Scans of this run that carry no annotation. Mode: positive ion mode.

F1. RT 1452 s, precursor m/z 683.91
mass & int \\
507.13 & 36 \\
460.58 & 99 \\
428.77 & 1000 \\
372.44 & 116 \\
358.44 & 925 \\
356.30 & 40 \\
354.69 & 122 \\
329.63 & 48 \\
325.17 & 82 \\
312.63 & 52 \\
298.56 & 50 \\
284.76 & 50 \\
268.99 & 96 \\
266.83 & 62 \\

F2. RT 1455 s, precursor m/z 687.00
mass & int \\
461.43 & 58 \\
431.81 & 128 \\
430.82 & 1000 \\
429.86 & 402 \\
428.81 & 532 \\
374.42 & 53 \\
372.69 & 71 \\
361.55 & 62 \\
360.60 & 460 \\
359.47 & 302 \\
358.43 & 382 \\
356.92 & 91 \\
342.82 & 50 \\
285.87 & 55 \\

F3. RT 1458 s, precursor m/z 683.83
mass & int \\
571.02 & 52 \\
460.85 & 98 \\
444.55 & 54 \\
428.71 & 1000 \\
400.70 & 42 \\
390.57 & 39 \\
389.87 & 88 \\
372.45 & 70 \\
358.52 & 822 \\
357.56 & 148 \\
356.47 & 100 \\
354.86 & 154 \\
342.25 & 76 \\
284.65 & 115 \\

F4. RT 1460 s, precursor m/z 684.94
mass & int \\
460.39 & 53 \\
444.74 & 36 \\
429.82 & 152 \\
428.80 & 1000 \\
373.58 & 31 \\
372.48 & 136 \\
359.51 & 95 \\
358.50 & 663 \\
355.83 & 30 \\
354.95 & 140 \\
325.16 & 29 \\
298.43 & 36 \\
284.69 & 47 \\
266.90 & 32 \\

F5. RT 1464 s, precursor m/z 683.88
mass & int \\
460.09 & 61 \\
446.88 & 85 \\
428.77 & 1000 \\
418.46 & 103 \\
386.86 & 61 \\
372.51 & 392 \\
358.48 & 733 \\
357.70 & 114 \\
354.88 & 200 \\
342.72 & 79 \\
298.65 & 85 \\
284.75 & 79 \\
266.92 & 72 \\
208.63 & 59 \\

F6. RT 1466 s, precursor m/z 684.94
mass & int \\
460.52 & 103 \\
429.86 & 164 \\
428.84 & 1000 \\
386.38 & 23 \\
372.56 & 126 \\
359.65 & 104 \\
358.52 & 711 \\
356.17 & 41 \\
354.77 & 156 \\
342.75 & 32 \\
340.86 & 38 \\
325.11 & 36 \\
298.58 & 36 \\
284.76 & 78 \\

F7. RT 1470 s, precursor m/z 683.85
mass & int \\
683.62 & 82 \\
488.51 & 65 \\
460.28 & 60 \\
428.75 & 1000 \\
372.19 & 69 \\
370.54 & 42 \\
358.44 & 471 \\
356.42 & 93 \\
354.89 & 122 \\
342.65 & 43 \\
340.84 & 50 \\
325.12 & 85 \\
298.00 & 121 \\
242.67 & 50 \\

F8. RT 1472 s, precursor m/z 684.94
mass & int \\
460.66 & 105 \\
444.84 & 42 \\
429.88 & 166 \\
428.79 & 1000 \\
372.57 & 181 \\
359.52 & 67 \\
358.53 & 481 \\
357.58 & 56 \\
355.87 & 43 \\
354.86 & 107 \\
342.36 & 58 \\
325.17 & 41 \\
298.55 & 51 \\
284.70 & 53 \\

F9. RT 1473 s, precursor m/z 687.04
mass & int \\
462.59 & 72 \\
460.24 & 66 \\
431.70 & 169 \\
430.82 & 1000 \\
429.85 & 390 \\
428.85 & 560 \\
372.68 & 95 \\
361.51 & 172 \\
360.48 & 463 \\
359.54 & 315 \\
358.33 & 251 \\
356.80 & 162 \\
355.93 & 93 \\
341.93 & 65 \\

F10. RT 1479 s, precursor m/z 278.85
mass & int \\
277.25 & 23 \\
268.07 & 40 \\
264.83 & 34 \\
250.19 & 75 \\
246.79 & 65 \\
232.94 & 100 \\
210.06 & 28 \\
205.84 & 44 \\
204.61 & 1000 \\
166.75 & 495 \\
148.81 & 391 \\

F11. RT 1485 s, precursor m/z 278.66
mass & int \\
265.38 & 144 \\
264.69 & 86 \\
263.42 & 186 \\
260.92 & 84 \\
259.83 & 53 \\
244.01 & 82 \\
242.56 & 443 \\
204.71 & 1000 \\
203.44 & 86 \\
166.64 & 228 \\
148.98 & 403 \\
144.74 & 112 \\

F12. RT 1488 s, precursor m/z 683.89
mass & int \\
594.36 & 52 \\
558.23 & 37 \\
460.03 & 66 \\
428.83 & 1000 \\
386.51 & 133 \\
372.49 & 141 \\
358.48 & 1000 \\
356.76 & 63 \\
354.79 & 108 \\
324.98 & 147 \\
312.58 & 38 \\
284.73 & 93 \\
267.08 & 45 \\
224.60 & 40 \\

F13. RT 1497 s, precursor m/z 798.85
mass & int \\
789.39 & 253 \\
783.32 & 951 \\
781.52 & 149 \\
780.54 & 83 \\
732.98 & 465 \\
713.21 & 266 \\
679.13 & 41 \\
651.72 & 1000 \\
586.88 & 276 \\
564.11 & 393 \\
436.75 & 562 \\
388.13 & 42 \\
375.99 & 162 \\
295.64 & 727 \\

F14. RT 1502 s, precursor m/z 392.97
mass & int \\
280.72 & 52 \\
279.77 & 708 \\
278.70 & 326 \\
261.48 & 143 \\
260.65 & 92 \\
259.92 & 46 \\
167.76 & 223 \\
166.77 & 560 \\
166.05 & 40 \\
163.13 & 40 \\
150.82 & 46 \\
149.97 & 454 \\
148.98 & 1000 \\
112.82 & 45 \\

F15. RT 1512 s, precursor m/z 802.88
mass & int \\
765.65 & 162 \\
761.03 & 561 \\
758.46 & 423 \\
742.11 & 45 \\
735.69 & 105 \\
720.79 & 933 \\
689.56 & 223 \\
629.27 & 336 \\
625.00 & 1000 \\
623.74 & 287 \\
620.31 & 415 \\

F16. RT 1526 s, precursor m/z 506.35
mass & int \\
506.40 & 500 \\
497.77 & 508 \\
478.41 & 235 \\
475.07 & 642 \\
466.21 & 829 \\
401.25 & 245 \\
392.19 & 262 \\
365.61 & 330 \\
364.03 & 383 \\
362.27 & 1000 \\
344.69 & 310 \\
313.76 & 475 \\
311.69 & 357 \\
199.36 & 317 \\

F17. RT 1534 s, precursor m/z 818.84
mass & int \\
804.73 & 266 \\
797.81 & 859 \\
790.44 & 257 \\
752.84 & 1000 \\
730.26 & 284 \\
657.41 & 51 \\
644.52 & 308 \\
607.68 & 150 \\
603.85 & 443 \\
557.01 & 200 \\
502.69 & 806 \\
411.18 & 715 \\

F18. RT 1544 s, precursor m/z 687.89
mass & int \\
432.81 & 81 \\
431.85 & 1000 \\
430.82 & 938 \\
429.82 & 567 \\
428.77 & 313 \\
374.03 & 235 \\
361.48 & 388 \\
360.45 & 636 \\
359.40 & 310 \\
358.39 & 444 \\
356.91 & 146 \\
355.74 & 111 \\
343.94 & 88 \\
342.72 & 80 \\

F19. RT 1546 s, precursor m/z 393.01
mass & int \\
344.57 & 42 \\
280.66 & 55 \\
279.72 & 724 \\
278.74 & 357 \\
261.46 & 166 \\
260.33 & 148 \\
181.81 & 32 \\
167.80 & 202 \\
166.71 & 472 \\
163.16 & 55 \\
151.08 & 53 \\
149.98 & 547 \\
148.99 & 1000 \\
112.77 & 91 \\

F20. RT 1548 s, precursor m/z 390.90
mass & int \\
278.73 & 548 \\
260.45 & 78 \\
259.72 & 33 \\
180.71 & 35 \\
166.68 & 448 \\
162.99 & 39 \\
148.99 & 1000 \\
112.62 & 38 \\

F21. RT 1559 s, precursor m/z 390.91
mass & int \\
278.69 & 754 \\
260.48 & 160 \\
180.81 & 29 \\
166.72 & 520 \\
163.08 & 21 \\
148.95 & 1000 \\
112.53 & 35 \\

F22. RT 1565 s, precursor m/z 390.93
mass & int \\
278.68 & 713 \\
260.52 & 188 \\
259.76 & 45 \\
180.71 & 66 \\
166.75 & 517 \\
163.04 & 27 \\
148.99 & 1000 \\
148.33 & 32 \\
112.55 & 24 \\

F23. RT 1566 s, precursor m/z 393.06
mass & int \\
376.22 & 56 \\
352.77 & 55 \\
280.78 & 86 \\
279.75 & 605 \\
278.90 & 365 \\
261.56 & 100 \\
260.70 & 148 \\
168.74 & 41 \\
167.82 & 164 \\
166.78 & 482 \\
150.97 & 68 \\
150.01 & 419 \\
148.99 & 1000 \\
112.67 & 54 \\

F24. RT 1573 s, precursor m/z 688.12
mass & int \\
432.79 & 434 \\
431.90 & 1000 \\
430.85 & 864 \\
429.85 & 575 \\
428.79 & 153 \\
375.57 & 150 \\
362.64 & 183 \\
361.62 & 393 \\
360.65 & 428 \\
359.91 & 433 \\
358.87 & 132 \\
358.23 & 218 \\
356.95 & 186 \\
298.65 & 130 \\

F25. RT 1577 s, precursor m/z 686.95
mass & int \\
462.54 & 58 \\
431.84 & 82 \\
430.82 & 1000 \\
429.95 & 294 \\
428.84 & 506 \\
374.57 & 97 \\
372.43 & 50 \\
360.59 & 256 \\
359.59 & 184 \\
358.64 & 208 \\
358.03 & 98 \\
356.88 & 116 \\
355.89 & 47 \\
354.84 & 52 \\

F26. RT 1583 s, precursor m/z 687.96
mass & int \\
432.77 & 141 \\
431.83 & 1000 \\
430.83 & 910 \\
429.86 & 462 \\
428.86 & 173 \\
374.66 & 116 \\
361.70 & 111 \\
360.97 & 177 \\
360.37 & 460 \\
359.66 & 281 \\
358.92 & 203 \\
358.16 & 218 \\
356.79 & 181 \\
354.84 & 82 \\

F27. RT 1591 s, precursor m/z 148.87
mass & int \\
148.75 & 231 \\
134.62 & 326 \\
133.73 & 53 \\
130.84 & 51 \\
130.17 & 95 \\
119.86 & 262 \\
116.66 & 1000 \\
116.01 & 43 \\
84.90 & 67 \\
72.62 & 42 \\

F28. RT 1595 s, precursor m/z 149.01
mass & int \\
148.83 & 113 \\
147.49 & 28 \\
134.86 & 101 \\
134.13 & 300 \\
129.81 & 32 \\
121.40 & 23 \\
116.55 & 1000 \\
104.48 & 36 \\
84.68 & 56 \\

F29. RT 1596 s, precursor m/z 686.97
mass & int \\
446.81 & 53 \\
431.83 & 92 \\
430.81 & 1000 \\
429.85 & 421 \\
428.82 & 484 \\
374.38 & 111 \\
373.07 & 83 \\
372.36 & 43 \\
360.55 & 349 \\
359.57 & 200 \\
358.62 & 447 \\
356.89 & 152 \\
354.88 & 112 \\
343.02 & 44 \\

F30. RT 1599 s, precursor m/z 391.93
mass & int \\
278.74 & 822 \\
277.66 & 24 \\
260.31 & 173 \\
180.63 & 46 \\
166.75 & 486 \\
166.01 & 22 \\
163.04 & 31 \\
148.98 & 1000 \\
112.66 & 35 \\

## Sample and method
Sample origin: Pseudomonas aeruginosa
MS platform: LCQ Advantage
Sample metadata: strain: PA14; treatment: untreated
Dataset: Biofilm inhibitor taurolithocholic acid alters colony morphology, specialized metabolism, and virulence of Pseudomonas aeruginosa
